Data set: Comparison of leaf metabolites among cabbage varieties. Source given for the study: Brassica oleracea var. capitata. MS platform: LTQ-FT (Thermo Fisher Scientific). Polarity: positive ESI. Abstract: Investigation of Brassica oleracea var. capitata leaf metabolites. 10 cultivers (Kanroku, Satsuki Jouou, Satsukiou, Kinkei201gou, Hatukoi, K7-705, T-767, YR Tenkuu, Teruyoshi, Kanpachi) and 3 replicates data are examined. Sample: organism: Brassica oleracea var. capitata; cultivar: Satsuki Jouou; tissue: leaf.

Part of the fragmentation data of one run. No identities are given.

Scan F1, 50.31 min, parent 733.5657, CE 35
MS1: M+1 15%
strong (>30%): 570.6147 571.4555
medium (5-30%): 552.6901 621.3896 715.6758

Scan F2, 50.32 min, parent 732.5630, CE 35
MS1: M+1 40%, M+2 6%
strong (>30%): 570.4625
medium (5-30%): 552.4869 569.8181 620.4648

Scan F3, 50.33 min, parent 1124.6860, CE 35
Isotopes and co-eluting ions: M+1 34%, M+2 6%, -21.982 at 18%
strong (>30%): 1065.6060 1066.6025
medium (5-30%): 995.6058 1105.6663 1106.6067
weak (<5%): 994.5039

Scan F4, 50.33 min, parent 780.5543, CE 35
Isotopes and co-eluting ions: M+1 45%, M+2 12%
strong (>30%): 352.2863 443.3096 500.3051 502.4108 517.8981 586.5405 668.5814 744.3047
medium (5-30%): 325.0437 456.2460 520.4969 609.6921 667.4169 694.5161

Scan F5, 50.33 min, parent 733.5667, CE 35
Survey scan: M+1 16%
strong (>30%): 571.4776
medium (5-30%): 553.3934 570.4664 621.3790 715.5275

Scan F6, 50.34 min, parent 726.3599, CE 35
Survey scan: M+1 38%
strong (>30%): 595.7974 596.5694 613.4014 627.6070 707.8163
medium (5-30%): 433.3199 499.4352 552.2546 585.3212 597.5646 609.5751 614.5506 700.3481 708.5909

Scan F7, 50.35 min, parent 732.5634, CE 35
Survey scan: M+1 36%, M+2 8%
strong (>30%): 570.3843
medium (5-30%): 552.4810

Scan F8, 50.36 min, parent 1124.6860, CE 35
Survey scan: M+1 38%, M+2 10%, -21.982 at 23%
strong (>30%): 1065.6455 1066.6050
medium (5-30%): 994.6228 995.6146 1105.6807 1106.6135

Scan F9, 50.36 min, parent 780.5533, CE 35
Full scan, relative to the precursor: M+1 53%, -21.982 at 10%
strong (>30%): 297.9899 500.1147 500.9645 502.3840 518.3813 520.3472 558.7755 586.5995 668.3564 765.0930
medium (5-30%): 237.1044 250.9525 601.4907 744.2510

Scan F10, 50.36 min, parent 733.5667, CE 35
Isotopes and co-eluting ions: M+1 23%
strong (>30%): 571.5214
medium (5-30%): 553.1330 570.4370
weak (<5%): 621.4199 635.4703

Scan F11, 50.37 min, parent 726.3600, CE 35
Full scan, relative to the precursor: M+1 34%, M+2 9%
strong (>30%): 612.5119 613.3317 669.2838 707.7923
medium (5-30%): 404.8373 421.2359 445.4495 500.7454 585.2297 614.4641 631.7027 641.3879 654.3906 708.4909

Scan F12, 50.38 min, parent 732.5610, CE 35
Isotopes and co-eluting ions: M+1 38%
strong (>30%): 570.5157
medium (5-30%): 552.5325 569.8940

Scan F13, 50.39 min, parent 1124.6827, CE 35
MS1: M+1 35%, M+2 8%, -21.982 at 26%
strong (>30%): 1065.6637 1066.6458
medium (5-30%): 994.6082 995.6125 1105.6635 1106.6288
weak (<5%): 1038.6929

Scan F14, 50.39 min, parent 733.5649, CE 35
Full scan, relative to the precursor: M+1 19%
strong (>30%): 571.3914
medium (5-30%): 553.3366 570.3502 611.4868 621.3382 715.5655

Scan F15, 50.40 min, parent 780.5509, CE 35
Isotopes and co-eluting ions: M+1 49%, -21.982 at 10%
strong (>30%): 281.2204 502.5097 518.2670 520.3879 582.5018
medium (5-30%): 396.1518 443.3683 500.4510 506.4349 521.3867 668.2294 697.5891 721.3968 762.2167

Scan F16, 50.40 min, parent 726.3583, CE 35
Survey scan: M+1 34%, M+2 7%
strong (>30%): 406.6982 596.3533 613.4295 627.5530 707.8444 708.5654
medium (5-30%): 255.2292 361.1191 392.4567 571.4611 606.5185 609.2858 614.5604 684.4522

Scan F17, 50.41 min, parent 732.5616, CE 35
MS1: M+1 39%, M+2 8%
strong (>30%): 570.4700
medium (5-30%): 552.5530 569.8168

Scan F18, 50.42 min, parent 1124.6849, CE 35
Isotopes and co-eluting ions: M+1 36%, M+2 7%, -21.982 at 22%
strong (>30%): 1065.6182 1066.6274
medium (5-30%): 995.5841 1105.7975 1106.6812
weak (<5%): 994.5923

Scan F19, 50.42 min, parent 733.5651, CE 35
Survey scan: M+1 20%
strong (>30%): 571.4996
medium (5-30%): 255.2419 552.4759 553.2774 570.3354 597.3625 621.4194 715.4381 716.4709

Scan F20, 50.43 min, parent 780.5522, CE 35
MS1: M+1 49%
strong (>30%): 319.3540 334.1456 372.8905 500.4536 502.3812 518.5721 520.2282 523.3698 659.4608 668.4067 744.4922
medium (5-30%): 342.8513 585.6522 721.3752

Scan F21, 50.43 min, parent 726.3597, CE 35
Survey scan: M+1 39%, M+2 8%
strong (>30%): 613.4092 708.1868
medium (5-30%): 417.2531 487.2014 516.3886 596.3906 609.3964 611.3580 614.7045 622.6483 627.4678 641.5369 692.7139 707.3008

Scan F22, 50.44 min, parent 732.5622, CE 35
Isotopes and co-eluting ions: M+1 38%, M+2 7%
strong (>30%): 570.3394
medium (5-30%): 552.4019

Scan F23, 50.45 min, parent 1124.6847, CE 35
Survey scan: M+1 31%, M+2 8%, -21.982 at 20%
strong (>30%): 1065.6423 1066.6346
medium (5-30%): 994.6265 995.6655 1105.6461 1106.6454
weak (<5%): 1038.6177 1096.5947

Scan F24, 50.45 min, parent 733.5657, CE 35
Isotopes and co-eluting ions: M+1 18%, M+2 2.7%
strong (>30%): 553.5203 570.7497 571.6367
medium (5-30%): 330.3487 521.3972 533.2479 541.9842 552.5115 621.5378 715.4874 716.3145
weak (<5%): 500.5317 612.2153 671.2640

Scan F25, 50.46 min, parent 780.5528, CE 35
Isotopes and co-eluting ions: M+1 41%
strong (>30%): 500.3757 502.2586 518.3936 520.3455 597.3109
medium (5-30%): 297.9916 503.0131 551.4750 576.2817 586.2833 667.7007 697.5005 722.5252 761.1893

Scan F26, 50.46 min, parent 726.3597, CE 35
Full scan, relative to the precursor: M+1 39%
strong (>30%): 613.2972 614.3840 707.5717
medium (5-30%): 336.9205 369.7066 389.0363 438.4623 521.3490 570.4816 627.3989 631.6649 655.2936 667.3298 693.4455

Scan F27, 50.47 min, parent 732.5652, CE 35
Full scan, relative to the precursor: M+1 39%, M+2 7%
strong (>30%): 570.3389
medium (5-30%): 552.4771

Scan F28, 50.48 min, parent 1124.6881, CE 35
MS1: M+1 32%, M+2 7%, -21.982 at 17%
strong (>30%): 1065.6913 1066.6418
medium (5-30%): 994.5635 995.5850 1105.6548 1106.6342

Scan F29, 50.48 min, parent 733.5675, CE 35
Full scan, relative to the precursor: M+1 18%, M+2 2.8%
strong (>30%): 571.3483
medium (5-30%): 552.6354 553.4412 570.4960 621.4404 635.7182 710.7331 715.3583
weak (<5%): 521.4250 609.5102

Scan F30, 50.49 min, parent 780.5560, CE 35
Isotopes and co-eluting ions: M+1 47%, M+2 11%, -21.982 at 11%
strong (>30%): 500.2925 502.3071 668.4832 697.3718 763.6768
medium (5-30%): 283.8238 359.1140 433.4619 472.4955 487.5554 518.4386 597.6656 654.0807 744.7326

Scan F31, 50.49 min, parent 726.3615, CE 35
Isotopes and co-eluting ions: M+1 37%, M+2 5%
strong (>30%): 415.4960 514.8032 598.4195 612.5247 613.5793 614.4755 682.5285 691.0600 698.9430 707.5360
medium (5-30%): 322.6794 433.8949 542.4586 716.7918

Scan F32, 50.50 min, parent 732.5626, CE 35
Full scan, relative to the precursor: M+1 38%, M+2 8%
strong (>30%): 570.3475
medium (5-30%): 552.5035

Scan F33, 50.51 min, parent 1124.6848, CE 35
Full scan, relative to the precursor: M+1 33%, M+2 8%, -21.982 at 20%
strong (>30%): 1065.6531 1066.6469
medium (5-30%): 995.6139 1105.6523 1106.6348
weak (<5%): 1096.7344

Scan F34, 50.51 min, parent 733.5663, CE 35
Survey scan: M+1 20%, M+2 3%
strong (>30%): 571.5490
medium (5-30%): 553.2090 570.6996 621.6201 715.5690
weak (<5%): 672.6878

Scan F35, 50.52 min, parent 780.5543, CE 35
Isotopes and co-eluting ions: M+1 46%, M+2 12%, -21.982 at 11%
strong (>30%): 333.1025 500.4114 502.5642 518.3418 520.3019 667.4501 668.6370 680.5329 697.4816 721.0615 744.5313
medium (5-30%): 607.0779 732.7582 763.5547

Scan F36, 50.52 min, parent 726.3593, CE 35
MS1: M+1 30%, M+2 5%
strong (>30%): 371.1391 595.3863 609.1921 613.3829 627.5743 655.2148 671.5353 707.1950
medium (5-30%): 351.3407 536.4686 629.4296 654.1234 698.3663 707.8252

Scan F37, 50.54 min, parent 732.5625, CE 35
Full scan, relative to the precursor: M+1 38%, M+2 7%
strong (>30%): 570.3611
medium (5-30%): 552.4401

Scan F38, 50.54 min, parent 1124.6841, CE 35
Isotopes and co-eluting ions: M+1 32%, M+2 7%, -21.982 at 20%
strong (>30%): 1065.6372 1066.6296
medium (5-30%): 994.5533 995.5552 1105.6562 1106.6410

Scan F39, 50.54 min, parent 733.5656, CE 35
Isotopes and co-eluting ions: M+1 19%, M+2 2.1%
strong (>30%): 571.4598
medium (5-30%): 513.7698 553.4902 570.3129 612.1050 716.3446
weak (<5%): 310.9794 573.5220 621.6780 635.5930 715.7267

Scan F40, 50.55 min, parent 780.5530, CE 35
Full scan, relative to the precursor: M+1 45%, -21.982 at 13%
strong (>30%): 500.3427 502.2904 518.2682 520.3878 752.1380
medium (5-30%): 327.8279 358.8649 443.3443 510.1982 525.4127 668.5899 706.2877 761.5220 763.1376

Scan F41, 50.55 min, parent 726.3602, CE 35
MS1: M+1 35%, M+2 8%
strong (>30%): 469.5633 613.4240 614.3851 707.4348
medium (5-30%): 368.7034 396.4719 418.4760 425.0753 515.7311 605.6109 606.5012 622.4390 627.9940 708.1938

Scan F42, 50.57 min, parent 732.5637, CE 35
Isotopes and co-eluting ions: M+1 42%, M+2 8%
strong (>30%): 570.3416
medium (5-30%): 552.3702

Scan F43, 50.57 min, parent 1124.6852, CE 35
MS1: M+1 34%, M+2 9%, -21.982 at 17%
strong (>30%): 1065.6318 1066.6178
medium (5-30%): 995.5701 1105.6625 1106.6370
weak (<5%): 994.5079

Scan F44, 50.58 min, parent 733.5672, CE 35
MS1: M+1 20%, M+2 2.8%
strong (>30%): 553.4776 570.9962 571.6894
medium (5-30%): 358.3724 389.1324 452.2689 453.5213 619.7147 621.4453 655.2814

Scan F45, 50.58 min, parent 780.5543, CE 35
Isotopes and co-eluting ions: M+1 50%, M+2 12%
strong (>30%): 500.3273 502.3026 520.4697 553.6469 668.6719
medium (5-30%): 504.9017 506.0389 570.8268 667.2212 697.0746 704.6202 730.8575 748.1381 762.9339

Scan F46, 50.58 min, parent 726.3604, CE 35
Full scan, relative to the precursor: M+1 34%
strong (>30%): 613.2873 614.3770 627.2365 707.4746 708.2329 709.1426
medium (5-30%): 333.3273 402.2764 415.3471 508.1906 516.0865 610.7877 612.1872 641.3825

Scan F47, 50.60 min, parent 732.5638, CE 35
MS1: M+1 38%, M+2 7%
strong (>30%): 570.3395
medium (5-30%): 552.5199

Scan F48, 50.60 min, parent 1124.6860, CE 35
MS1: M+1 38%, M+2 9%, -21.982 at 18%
strong (>30%): 1065.6445 1066.6438
medium (5-30%): 994.6639 995.6299 1105.8369 1106.7179
weak (<5%): 1038.6830

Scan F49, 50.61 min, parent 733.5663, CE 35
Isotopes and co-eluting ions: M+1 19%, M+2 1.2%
strong (>30%): 570.3319 571.4111
medium (5-30%): 470.7509 520.5186 553.5994 620.7910 621.4835 715.5410
weak (<5%): 479.2615 507.4597 534.6200 634.3937 635.4803

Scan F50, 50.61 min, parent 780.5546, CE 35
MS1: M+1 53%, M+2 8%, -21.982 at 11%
strong (>30%): 500.2712 502.5881 520.2020 597.7131 667.5098 668.5727 721.1844
medium (5-30%): 283.1382 432.3602 516.2714 518.4942 595.5051 697.5533 752.2698

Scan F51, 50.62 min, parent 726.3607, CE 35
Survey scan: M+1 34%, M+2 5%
strong (>30%): 613.3735 707.4631
medium (5-30%): 401.2394 419.2589 475.2874 517.1613 536.4501 558.5294 560.6795 611.4818 614.5171 626.9504 655.4172 689.6833

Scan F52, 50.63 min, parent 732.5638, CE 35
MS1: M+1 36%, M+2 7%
strong (>30%): 570.3958
medium (5-30%): 552.3852
weak (<5%): 620.4694

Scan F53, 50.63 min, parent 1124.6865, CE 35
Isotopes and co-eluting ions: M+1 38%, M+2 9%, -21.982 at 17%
strong (>30%): 1065.6233 1066.6333
medium (5-30%): 994.6990 995.6169 1105.8167 1106.6892

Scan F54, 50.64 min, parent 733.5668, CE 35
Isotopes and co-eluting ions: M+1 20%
strong (>30%): 570.5087 571.5733
medium (5-30%): 553.5052 621.5327 635.0325 715.4871
weak (<5%): 393.2898 552.5870

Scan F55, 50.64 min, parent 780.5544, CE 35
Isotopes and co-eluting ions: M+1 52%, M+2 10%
strong (>30%): 440.2460 502.5607 507.0249 518.2990 520.3198 540.2899 569.3903 586.2668 597.5831 620.6213 626.2286 697.4355 721.3987 761.7949

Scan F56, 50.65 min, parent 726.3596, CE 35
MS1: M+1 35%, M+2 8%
strong (>30%): 303.2682 414.2750 471.4403 515.3116 572.2311 611.4587 612.3472 613.4343 622.4134 627.4681 689.7664 695.0466 707.7589
medium (5-30%): 586.4227

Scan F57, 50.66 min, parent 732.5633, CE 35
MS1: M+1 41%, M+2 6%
strong (>30%): 570.3557
medium (5-30%): 552.5551 620.4954

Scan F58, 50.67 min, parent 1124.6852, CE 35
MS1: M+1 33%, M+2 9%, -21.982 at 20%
strong (>30%): 1065.6407 1066.6334
medium (5-30%): 995.7161 1105.6694 1106.6128
weak (<5%): 1096.6318

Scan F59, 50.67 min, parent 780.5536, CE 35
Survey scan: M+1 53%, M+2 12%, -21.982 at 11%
strong (>30%): 273.3326 502.4141 520.4862 549.5319 668.4626 721.4229 745.0493 762.5254
medium (5-30%): 500.4628 518.2519 548.0938 597.5030 685.3932 733.5479

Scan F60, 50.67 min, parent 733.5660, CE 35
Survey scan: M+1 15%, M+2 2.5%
strong (>30%): 571.4011
medium (5-30%): 536.3970 553.5850 570.4644 621.4745
weak (<5%): 495.2194 548.2523 715.7153

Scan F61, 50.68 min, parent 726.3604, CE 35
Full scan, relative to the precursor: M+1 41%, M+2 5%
strong (>30%): 613.5176 628.1214 707.4365
medium (5-30%): 208.8989 396.2573 405.0398 457.5081 541.5063 557.8190 595.2940 609.6569 627.3441 689.9392 693.9776

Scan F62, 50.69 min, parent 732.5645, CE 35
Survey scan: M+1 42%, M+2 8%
strong (>30%): 570.3571
medium (5-30%): 552.4175 620.3129

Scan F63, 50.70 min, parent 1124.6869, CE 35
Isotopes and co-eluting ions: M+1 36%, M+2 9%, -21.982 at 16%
strong (>30%): 1065.6833 1066.6387
medium (5-30%): 994.5922 995.5605 1105.6497 1106.6296
weak (<5%): 1096.7500

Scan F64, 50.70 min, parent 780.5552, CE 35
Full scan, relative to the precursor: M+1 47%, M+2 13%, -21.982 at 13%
strong (>30%): 358.2778 500.2701 520.3205 549.2622 680.3503 721.6115
medium (5-30%): 392.7169 430.7742 502.4652 506.8365 517.7928 669.7521 744.6266 763.6761

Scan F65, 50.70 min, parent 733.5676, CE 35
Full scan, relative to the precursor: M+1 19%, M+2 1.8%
strong (>30%): 571.4131
medium (5-30%): 521.4451 570.4020 621.4125 715.3846
weak (<5%): 553.4651 635.4901 704.2118

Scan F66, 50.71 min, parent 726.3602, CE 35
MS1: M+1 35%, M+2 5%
strong (>30%): 546.4876 613.3349 614.5854 628.6129 631.5565 632.6190 636.0375 698.2960 707.5298
medium (5-30%): 425.4648 612.4819 627.3912 643.2663 666.3237

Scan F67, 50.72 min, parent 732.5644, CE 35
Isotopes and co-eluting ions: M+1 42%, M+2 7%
strong (>30%): 570.3712
medium (5-30%): 552.3493 620.4290
weak (<5%): 520.0294

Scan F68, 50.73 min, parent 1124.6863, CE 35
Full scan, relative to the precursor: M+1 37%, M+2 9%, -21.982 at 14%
strong (>30%): 1065.6392 1066.6233
medium (5-30%): 994.6426 995.6420 1105.6815 1106.6567

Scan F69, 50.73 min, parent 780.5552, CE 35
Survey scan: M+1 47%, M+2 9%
strong (>30%): 500.2238 502.2719 668.3962 744.5892
medium (5-30%): 251.0622 354.9765 388.9159 518.0751 520.3647 548.7795 572.4535 667.3986 680.5926 721.1794

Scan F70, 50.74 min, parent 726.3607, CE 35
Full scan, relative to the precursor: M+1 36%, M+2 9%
strong (>30%): 613.3790 614.5215 707.1627 709.5778
medium (5-30%): 391.3503 447.4310 449.2834 513.5408 588.7033 626.5242 627.1620 641.5334 645.2371 707.7732

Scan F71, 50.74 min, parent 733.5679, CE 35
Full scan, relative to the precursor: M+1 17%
strong (>30%): 571.4386
medium (5-30%): 553.2824 570.4100 621.3925 642.5327 715.3961 716.1063
weak (<5%): 519.5363 635.5131 659.6112

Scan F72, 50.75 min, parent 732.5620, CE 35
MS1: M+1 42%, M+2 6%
strong (>30%): 570.4291
medium (5-30%): 520.1013 552.6112 620.5141
weak (<5%): 619.7986

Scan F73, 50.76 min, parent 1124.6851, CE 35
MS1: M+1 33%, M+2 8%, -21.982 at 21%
strong (>30%): 1065.6272 1066.6050
medium (5-30%): 994.6199 995.5823 1105.6591 1106.6835
weak (<5%): 1038.5616

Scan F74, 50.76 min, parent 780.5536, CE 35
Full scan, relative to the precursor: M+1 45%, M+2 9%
strong (>30%): 411.2840 425.2192 431.7947 500.0745 502.3250 518.4686 520.4457 597.3554 668.4293 736.8499 744.6320
medium (5-30%): 664.4363 697.5455 721.4059

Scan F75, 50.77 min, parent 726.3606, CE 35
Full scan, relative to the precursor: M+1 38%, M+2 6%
strong (>30%): 613.3428
medium (5-30%): 469.2796 509.2607 526.9590 540.3781 588.2957 611.6876 614.4393 646.1406 699.1419 700.6181 706.0475 707.5942 708.3932

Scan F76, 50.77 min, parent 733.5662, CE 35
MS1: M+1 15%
strong (>30%): 571.3932
medium (5-30%): 521.3912 552.4473 553.4175 570.2964 612.2330 621.4605 715.6536
weak (<5%): 587.2081 635.6119

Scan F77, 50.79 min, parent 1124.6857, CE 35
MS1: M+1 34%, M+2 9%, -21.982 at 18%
strong (>30%): 1065.6621 1066.6636
medium (5-30%): 994.5447 995.6904 1105.6909 1106.6606
weak (<5%): 1096.7053

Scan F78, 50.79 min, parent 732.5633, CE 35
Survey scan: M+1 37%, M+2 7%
strong (>30%): 570.3445
medium (5-30%): 520.1049 552.2980 620.5312 714.2240
weak (<5%): 519.3027

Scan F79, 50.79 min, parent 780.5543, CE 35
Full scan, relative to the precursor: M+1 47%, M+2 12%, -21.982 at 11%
strong (>30%): 327.3074 335.3466 343.1246 371.0796 497.3987 500.3544 502.2903 520.4207 551.5350 597.2791 626.3641 660.5010 697.4425 762.3924

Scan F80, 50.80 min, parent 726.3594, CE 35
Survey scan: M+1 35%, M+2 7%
strong (>30%): 613.3278
medium (5-30%): 283.8359 399.2698 461.5262 530.3983 553.5322 627.7247 628.5327 642.4291 655.7015 665.6752 693.8619 707.4445 708.3799

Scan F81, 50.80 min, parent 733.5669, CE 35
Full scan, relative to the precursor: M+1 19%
strong (>30%): 570.6643 571.3973 621.4328
medium (5-30%): 434.2883 455.3606 520.3666 521.6957 552.9447 553.6053 588.4901 599.5679 612.2311 635.3483 716.2297

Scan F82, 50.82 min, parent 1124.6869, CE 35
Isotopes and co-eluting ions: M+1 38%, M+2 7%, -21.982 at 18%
strong (>30%): 1065.6001 1066.6223
medium (5-30%): 995.6235 1105.6460 1106.6382

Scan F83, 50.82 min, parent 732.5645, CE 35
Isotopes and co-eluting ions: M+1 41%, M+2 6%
strong (>30%): 570.3476
medium (5-30%): 520.4138 552.4506 620.4480
weak (<5%): 453.3304

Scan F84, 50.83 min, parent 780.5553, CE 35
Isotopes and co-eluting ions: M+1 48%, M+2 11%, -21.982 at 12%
strong (>30%): 466.5311 500.2408 668.5213
medium (5-30%): 302.7316 442.7925 456.4857 502.3545 504.9573 552.5217 555.0558 579.4600 622.5345 649.2140 763.4556

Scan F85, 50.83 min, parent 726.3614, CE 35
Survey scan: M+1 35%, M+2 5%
strong (>30%): 613.4272
medium (5-30%): 315.0436 433.9303 470.3787 488.3759 499.4050 528.4553 529.4263 571.8264 628.5520 631.4803 655.6835 706.8168 707.5797

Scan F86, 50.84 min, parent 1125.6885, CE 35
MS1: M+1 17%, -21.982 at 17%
strong (>30%): 1066.5505 1067.6033
medium (5-30%): 995.5011 996.6995 1106.6282 1107.6609

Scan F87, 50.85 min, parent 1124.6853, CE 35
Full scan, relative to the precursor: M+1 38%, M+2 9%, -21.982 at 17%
strong (>30%): 1065.6157 1066.6250
medium (5-30%): 995.5508 1105.7100 1106.6616
weak (<5%): 994.5712

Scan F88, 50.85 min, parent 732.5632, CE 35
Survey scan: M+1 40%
strong (>30%): 570.3804 620.4825
medium (5-30%): 453.3229 519.4666 520.3062 552.4666 619.8111 714.2850

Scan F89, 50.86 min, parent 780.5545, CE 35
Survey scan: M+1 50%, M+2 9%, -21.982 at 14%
strong (>30%): 448.6559 500.3561 502.4207 504.9305 518.5842 663.5564 667.5587 668.4709 722.2298 742.2489 744.7416 749.1281 762.5657
medium (5-30%): 425.4237

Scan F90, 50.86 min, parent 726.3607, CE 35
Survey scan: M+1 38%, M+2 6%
strong (>30%): 613.4474 707.3965
medium (5-30%): 316.9114 414.3234 521.6858 529.4505 531.3978 596.3392 609.5745 614.4369 626.7791 708.4570 710.0109 711.1506

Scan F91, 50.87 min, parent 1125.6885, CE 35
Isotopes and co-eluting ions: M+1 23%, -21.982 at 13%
strong (>30%): 1066.8342 1067.6670 1107.6582
medium (5-30%): 995.6384 996.6497 1066.0754 1106.6240
weak (<5%): 1039.7247 1097.7798
